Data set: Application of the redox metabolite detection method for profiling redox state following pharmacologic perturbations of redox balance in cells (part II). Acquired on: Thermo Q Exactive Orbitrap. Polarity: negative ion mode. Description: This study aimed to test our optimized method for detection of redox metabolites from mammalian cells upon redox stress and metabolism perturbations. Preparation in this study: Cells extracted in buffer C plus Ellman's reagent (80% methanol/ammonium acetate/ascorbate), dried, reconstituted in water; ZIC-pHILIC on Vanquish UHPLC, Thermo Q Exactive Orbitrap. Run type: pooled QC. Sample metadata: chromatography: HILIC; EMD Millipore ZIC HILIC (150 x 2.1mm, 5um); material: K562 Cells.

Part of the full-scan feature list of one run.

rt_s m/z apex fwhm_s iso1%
192 148.989 7.0e4 13 -
192 155.108 6.6e4 80 -
192 156.943 5.1e4 13 -
192 263.970 5.0e4 28 -
192 280.237 4.4e4 9 -
192 199.982 4.3e4 13 -
194 290.979 8.5e4 14 -
194 599.022 7.7e4 11 -
195 176.039 3.2e5 15 -
195 392.986 2.0e5 16 -
195 179.000 1.4e5 22 -
195 134.895 1.1e5 11 -
195 149.994 1.0e5 15 -
195 288.109 1.0e5 14 20
195 462.901 8.2e4 7 -
195 144.067 8.2e4 13 -
195 267.124 6.2e4 24 -
195 206.950 5.8e4 63 -
195 152.035 5.4e4 22 -
195 153.007 4.7e4 9 -
195 196.025 4.6e4 9 -
195 398.003 4.6e4 17 -
195 234.158 4.1e4 7 -
195 350.976 3.5e4 13 -
195 396.948 3.4e4 11 -
197 148.024 6.7e4 28 -
197 133.058 5.9e4 9 -
197 177.997 5.9e4 15 -
197 113.061 5.7e4 22 -
197 390.921 3.6e4 11 -
199 447.975 4.5e5 42 -
199 260.923 1.8e5 26 -
199 167.989 1.1e5 17 -
199 180.996 1.1e5 9 -
199 191.020 8.3e4 32 -
199 373.085 8.1e4 14 -
199 276.980 7.1e4 13 -
199 183.103 6.1e4 13 -
199 363.109 5.8e4 20 -
199 440.945 5.3e4 17 -
